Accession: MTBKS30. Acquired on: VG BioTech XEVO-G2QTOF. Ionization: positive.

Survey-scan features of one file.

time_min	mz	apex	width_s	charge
6.79	95.086	6.7e2	2	-
6.79	468.247	1.2e3	4	-
6.79	487.281	5.6e2	3	-
6.79	267.071	6.2e2	1	-
6.79	161.132	6.1e2	3	-
6.79	109.028	9.9e2	4	-
6.79	119.085	7.1e2	2	-
6.79	469.238	6.0e2	1	-
6.79	1012.451	5.7e2	1	-
6.79	504.282	1.1e3	4	1
6.79	109.101	6.6e2	4	-
6.79	990.544	6.4e2	2	-
6.80	364.016	8.4e2	3	-
6.80	432.226	6.3e2	4	-
6.80	119.086	6.1e2	3	-
6.80	1011.451	1.4e3	3	-
6.80	442.303	5.4e2	1	-
6.80	990.526	1.3e3	4	-
6.80	526.229	9.7e2	1	-
6.80	486.259	5.7e2	1	-
6.80	145.049	8.7e2	4	-
6.80	1365.686	6.0e2	1	1
6.80	486.251	5.5e2	2	-
6.80	455.278	6.9e2	3	-
6.80	406.274	6.3e2	1	-
6.81	690.363	9.0e2	2	-
6.81	420.261	8.8e2	3	-
6.81	417.247	7.3e2	1	-
6.81	284.178	6.0e2	1	-
6.81	269.189	1.2e3	2	-
6.81	442.309	5.8e2	1	-
6.81	1011.459	6.2e2	1	-
6.82	502.271	6.0e2	1	-
6.82	470.269	7.1e2	1	-
6.83	689.344	1.6e3	1	1
6.83	455.284	9.6e2	1	1
6.83	406.284	8.7e2	1	-
6.83	455.268	7.5e2	1	-
6.83	502.280	7.1e2	2	-
6.83	471.277	5.9e2	1	-
6.83	454.268	1.3e3	4	-
6.83	434.237	7.7e2	3	-
6.83	417.242	6.8e2	3	-
6.83	976.562	5.8e2	3	-
6.83	452.251	9.0e2	2	-
6.83	471.269	6.8e2	1	-
6.83	509.226	6.5e2	1	-
6.84	269.190	1.9e3	3	1
6.84	452.242	6.9e2	1	-
6.84	502.287	6.7e2	1	1
6.84	431.215	5.6e2	1	-
6.84	488.301	1.3e3	2	-
6.84	434.243	1.0e3	1	-
6.84	490.316	8.4e2	2	-
6.84	992.550	5.7e2	3	-
6.84	112.019	5.5e2	1	-
6.84	311.200	7.5e2	2	-
6.84	436.262	6.3e2	1	-
6.84	599.325	1.0e3	1	-
6.84	295.205	5.7e2	3	-
6.85	455.279	1.7e3	2	-
6.85	112.017	5.7e2	2	-
6.85	992.569	7.0e2	2	1
6.85	504.293	1.6e3	1	-
6.85	957.542	5.9e2	0	-
6.85	941.551	7.3e2	0	-
6.86	1013.508	1.2e3	1	-
6.86	941.536	9.4e2	1	1
6.86	691.367	1.0e3	2	1
6.86	995.494	6.5e2	1	1
6.87	282.604	7.9e2	1	-
6.87	991.543	6.6e2	1	1
6.87	957.554	8.1e2	1	-
6.87	691.379	7.5e2	1	-
6.87	426.305	7.4e2	1	-
6.87	283.607	1.8e3	2	2
6.87	959.546	7.4e2	1	-
6.87	283.604	1.4e3	2	-
6.87	973.448	1.4e3	1	-
6.87	505.300	1.2e3	3	-
6.87	530.309	7.2e2	2	-
6.87	266.630	6.9e2	1	-
6.87	426.312	6.3e2	1	-
6.87	995.509	1.6e3	1	-
6.87	901.492	8.5e2	1	-
6.87	993.003	7.8e2	1	1
6.87	749.874	7.1e2	5	2
6.87	760.370	7.0e2	2	-
6.87	304.119	9.0e2	2	2
6.88	284.604	7.9e2	2	-
6.88	516.229	7.5e2	2	-
6.88	759.862	1.8e3	5	-
6.88	1237.643	6.9e2	2	-
6.88	1000.488	1.6e3	4	-
6.88	993.021	9.3e2	1	1
6.88	749.374	7.5e2	1	-
6.88	902.497	5.8e2	1	-
6.88	1462.776	1.1e3	1	-
6.88	990.553	1.0e3	3	-
6.89	637.334	1.3e3	1	-
6.89	1004.500	9.9e2	1	-
6.89	993.491	6.3e2	1	-
6.89	940.519	1.1e3	1	1
6.89	281.153	1.1e3	5	-
6.89	958.539	1.1e3	1	-
6.89	974.414	1.1e3	1	-
6.89	1001.005	1.1e3	2	-
6.89	530.316	7.8e2	2	-
6.89	173.095	2.0e3	5	-
6.89	171.081	2.0e3	5	-
6.89	435.243	1.3e3	2	-
6.89	285.177	1.1e3	2	-
6.89	993.506	8.2e2	5	-
6.89	247.148	1.6e3	4	-
6.89	986.521	7.8e2	1	-
6.89	757.861	1.6e3	4	-
6.89	397.216	1.1e3	4	-
6.89	985.015	1.0e3	5	-
6.89	995.014	6.5e2	5	-
6.90	95.085	6.6e2	1	-
6.90	638.348	6.6e2	1	-
6.90	155.085	5.7e2	3	-
6.90	986.015	1.6e3	3	1
6.90	920.500	1.5e3	2	-
6.90	506.235	8.0e2	3	-
6.90	151.075	7.8e2	5	-
6.90	978.563	7.0e2	1	-
6.90	973.902	1.3e3	2	1
6.90	263.143	1.0e3	5	-
6.90	337.164	5.5e2	3	-
6.90	637.339	2.1e3	2	-
6.90	901.488	1.8e3	3	-
6.90	518.310	9.7e2	4	-
6.90	1246.123	9.6e2	2	-
6.90	1014.509	9.0e2	1	-
6.90	211.111	7.0e2	4	1
6.90	655.348	1.7e3	4	1
6.90	1244.623	1.1e3	3	-
6.90	516.226	5.9e2	2	-
6.91	992.505	1.3e3	4	2
6.91	453.256	1.2e3	4	-
6.91	985.512	1.6e3	4	-
6.91	1003.993	1.1e3	4	1
6.91	239.143	6.7e2	4	-
6.91	1476.841	5.5e2	1	-
6.91	995.515	1.7e3	5	-
6.91	902.488	1.1e3	2	1
6.91	472.268	1.1e3	5	-
6.91	526.229	9.1e2	1	-
6.91	999.992	6.8e2	3	-
6.91	958.515	9.5e2	3	1
6.91	107.085	8.5e2	5	-
6.91	472.256	6.7e2	2	-
6.91	992.988	6.7e2	1	-
6.91	95.085	5.6e2	3	-
6.91	920.511	1.5e3	3	-
6.91	757.360	1.5e3	5	-
6.91	986.513	9.2e2	3	-
6.91	984.515	8.9e2	4	-
6.91	995.030	5.5e2	2	-
6.91	1245.126	1.4e3	4	2
6.91	638.341	8.9e2	2	-
6.91	990.541	6.5e2	1	-
6.92	1000.991	1.4e3	4	-
6.92	281.156	1.0e3	2	-
6.92	126.099	1.0e3	5	-
6.92	1244.601	7.3e2	2	-
6.92	741.389	5.9e2	3	-
6.92	975.455	1.4e3	3	-
6.92	1462.819	1.4e3	1	-
6.92	435.245	1.2e3	2	-
6.92	958.550	5.9e2	1	-
6.92	990.548	9.1e2	2	1
6.92	1014.497	7.8e2	4	-
6.92	526.220	6.3e2	1	-
6.92	530.308	8.3e2	2	-
6.92	1476.816	6.4e2	1	-
6.92	514.231	5.7e2	2	-
6.92	901.463	5.4e2	1	-
6.93	416.234	8.8e2	1	-
6.93	530.315	7.6e2	6	-
6.93	992.532	7.4e2	1	-
6.93	978.527	5.7e2	1	-
6.93	505.298	1.1e3	2	-
6.93	1004.500	8.1e2	1	-
6.93	749.373	7.7e2	2	1
6.93	526.228	1.2e3	3	-
6.93	992.493	6.6e2	1	-
6.94	1497.738	5.7e2	1	-
6.94	284.606	9.1e2	1	-
6.94	506.237	8.0e2	2	2
6.94	986.032	6.7e2	1	2
6.94	741.887	5.6e2	4	-
6.94	515.731	9.8e2	2	1
6.94	757.857	8.4e2	1	-
6.94	919.515	5.7e2	1	-
6.94	749.373	7.9e2	1	-
6.94	282.603	5.7e2	2	-
6.95	283.607	1.9e3	1	-
6.95	939.537	8.3e2	1	-
6.95	565.219	6.7e2	2	-
6.95	1013.477	1.1e3	1	-
6.95	284.602	8.5e2	2	2
6.95	516.225	7.8e2	2	-
6.95	1245.613	5.6e2	1	-
6.95	515.229	1.4e3	4	-
6.95	497.218	6.6e2	1	2
6.95	506.740	5.7e2	2	-
6.95	284.606	9.7e2	1	-
6.95	282.607	6.9e2	2	-
6.96	516.232	7.2e2	3	1
6.96	266.630	6.0e2	3	2
6.96	1003.476	5.8e2	1	-
6.96	304.120	9.5e2	2	-
6.96	284.103	7.0e2	1	-
6.96	283.605	1.9e3	2	2
6.96	415.224	1.3e3	1	-
6.96	765.350	6.1e2	2	-
6.96	951.486	8.5e2	2	1
6.96	651.316	7.2e2	1	1
6.97	565.211	6.7e2	1	-
6.97	758.879	5.6e2	1	-
6.97	449.221	7.0e2	1	-
6.97	955.531	1.2e3	1	-
6.97	533.324	7.0e2	1	-
6.97	969.499	1.1e3	3	-
6.97	304.117	6.2e2	3	-
6.98	1013.481	1.1e3	1	-
6.98	483.239	7.8e2	1	-
6.98	990.550	6.7e2	1	-
6.98	505.298	8.6e2	2	-
6.98	987.513	6.5e2	2	1
6.98	452.249	8.8e2	5	-
6.98	675.265	7.7e2	3	1
6.98	429.206	1.2e3	1	-
6.99	525.217	1.6e3	1	-
6.99	1013.495	5.9e2	1	-
6.99	290.596	5.6e2	3	-
6.99	449.234	5.4e2	1	-
6.99	423.289	1.1e3	3	1
6.99	996.504	5.4e2	3	-
6.99	483.245	7.0e2	1	-
7.00	466.223	7.4e2	1	-
7.00	485.253	6.0e2	4	-
7.00	995.496	1.4e3	4	-
7.00	483.236	5.5e2	1	-
7.01	485.248	6.3e2	1	1
7.01	283.615	5.7e2	1	-
7.01	957.543	5.5e2	2	-
7.01	505.304	7.6e2	1	-
7.02	996.501	8.4e2	2	-
7.02	415.225	6.2e2	2	-
7.02	958.571	9.3e2	2	-
7.02	509.232	1.3e3	3	1
7.02	525.226	1.2e3	3	-
7.02	436.257	1.1e3	3	-
7.02	448.211	7.5e2	1	-
7.03	489.303	9.1e2	3	-
7.03	516.333	1.3e3	4	-
7.03	454.265	7.6e2	2	-
7.04	472.277	1.1e3	3	-
7.04	958.557	1.0e3	1	1
7.04	283.606	5.7e2	2	-
7.05	451.239	9.9e2	1	-
7.06	447.226	5.7e2	1	-
7.07	516.327	5.5e2	2	1
7.08	974.557	9.6e2	1	-
7.08	504.295	1.0e3	4	-
7.09	158.960	5.8e2	7	-
7.09	525.217	8.1e2	3	-
7.09	301.182	6.4e2	1	-
7.09	158.002	5.9e2	3	-
7.09	433.235	7.9e2	1	-
7.09	532.333	5.9e2	1	1
7.10	433.241	7.9e2	1	-
7.10	485.251	6.0e2	1	-
7.10	488.290	5.6e2	1	-
7.10	973.549	8.1e2	1	-
7.10	502.283	6.6e2	4	-
7.10	974.540	5.4e2	2	-
7.10	507.216	6.0e2	1	1
7.11	532.325	7.9e2	5	-
7.11	972.545	7.7e2	2	-
7.11	435.258	5.8e2	1	-
7.11	487.267	1.4e3	2	1
7.12	268.176	9.3e2	2	-
7.12	487.283	7.1e2	1	-
7.12	514.316	8.5e2	4	1
7.12	504.302	6.4e2	1	-
7.12	471.276	1.0e3	1	1
7.13	285.184	1.7e3	3	-
7.13	973.532	9.1e2	0	-
7.13	507.213	6.2e2	4	-
7.13	486.283	1.5e3	3	-
7.14	471.271	1.1e3	1	-
7.14	268.178	7.4e2	3	-
7.14	471.262	5.5e2	1	-
7.14	530.312	6.7e2	3	1
7.14	504.293	7.3e2	3	-
7.15	525.218	6.1e2	2	-
7.16	507.295	8.8e2	1	-
7.16	437.268	6.2e2	3	1
7.16	486.264	1.2e3	1	-
7.16	487.266	7.4e2	1	-
7.17	301.183	9.5e2	1	-
7.17	267.176	1.3e3	2	-
7.17	507.305	6.8e2	1	-
7.17	419.253	6.2e2	3	-
7.17	471.273	1.8e3	3	-
7.17	504.302	5.7e2	1	-
7.18	506.311	6.1e2	1	-
7.18	436.255	8.3e2	4	-
7.18	975.539	6.5e2	1	-
7.18	267.173	9.0e2	1	-
7.18	977.550	5.4e2	1	-
7.18	283.169	1.8e3	4	-
7.19	301.179	1.2e3	3	-
7.19	171.101	1.1e3	3	-
7.20	454.268	7.7e2	3	-
7.20	469.253	7.8e2	1	-
7.21	295.206	6.4e2	2	-
7.21	956.556	5.8e2	1	-
7.21	265.157	8.0e2	2	-
7.22	956.533	1.4e3	1	1
7.22	471.279	5.6e2	0	-
7.22	263.139	6.1e2	1	-
7.22	731.841	7.0e2	1	2
7.22	436.246	6.2e2	2	-
7.22	469.257	1.0e3	1	-
7.22	500.298	7.5e2	4	-
7.22	959.497	7.0e2	1	-
7.23	977.470	1.4e3	4	-
7.23	732.343	7.8e2	2	-
7.23	281.153	2.0e3	4	1
7.23	203.179	1.0e3	3	-
7.23	512.302	7.9e2	2	-
7.23	731.337	7.7e2	1	-
7.23	866.464	6.4e2	1	-
7.24	509.215	1.1e3	3	-
7.24	263.142	1.0e3	3	-
7.24	491.242	5.5e2	3	-
7.24	865.472	1.1e3	2	-
7.24	956.558	9.1e2	4	1
7.24	731.849	7.0e2	1	1
7.24	305.155	5.4e2	2	-
7.25	959.489	1.0e3	3	-
7.25	254.087	8.9e2	5	-
7.25	289.158	6.7e2	3	-
7.25	960.480	5.9e2	1	-
7.25	956.544	1.2e3	2	-
7.25	865.460	8.2e2	1	-
7.25	283.171	6.1e2	1	-
7.25	956.518	5.9e2	2	-
7.26	491.234	5.7e2	1	-
7.26	487.275	9.6e2	1	-
7.26	453.253	1.0e3	1	-
7.26	509.219	7.1e2	4	-
7.26	203.177	8.7e2	1	-
7.27	437.269	1.0e3	4	-
7.28	500.306	5.6e2	2	-
7.30	485.250	6.5e2	1	-
7.31	267.175	6.8e2	4	-
7.31	515.326	5.8e2	1	-
7.31	452.258	7.9e2	1	-
7.31	954.552	6.5e2	1	-
7.31	158.961	6.1e2	2	-
7.31	158.002	5.6e2	5	-
7.32	515.316	6.7e2	2	-
7.33	975.464	8.4e2	2	-
7.33	955.529	7.6e2	2	-
7.34	487.287	1.4e3	3	-
7.34	469.258	1.3e3	9	-
7.35	515.321	6.5e2	1	1
7.36	500.238	6.5e2	2	-
7.36	515.319	7.0e2	1	-
7.36	508.229	6.2e2	2	-
7.37	499.232	1.7e3	4	-
7.37	487.283	9.6e2	1	1
7.37	205.194	6.1e2	3	-
7.38	437.262	1.8e3	1	-
7.38	517.746	8.5e2	4	-
7.38	761.374	7.0e2	1	-
7.38	534.332	5.5e2	1	-
7.38	518.238	8.2e2	1	-
7.39	762.881	6.9e2	2	-
7.39	960.560	1.4e3	2	-
7.39	1006.019	9.4e2	2	-
7.39	275.626	5.9e2	4	-
7.39	155.085	5.5e2	2	-
7.39	534.343	1.3e3	2	1
7.39	960.532	9.8e2	1	-
7.39	528.243	8.5e2	3	-
7.39	305.126	8.0e2	4	2
7.39	1017.524	8.4e2	2	-
7.39	1007.021	5.8e2	1	-
7.40	269.188	7.4e2	2	-
7.40	999.535	6.5e2	2	-
7.40	761.384	1.3e3	2	1
7.40	263.141	7.0e2	3	-
7.40	437.257	2.1e3	3	-
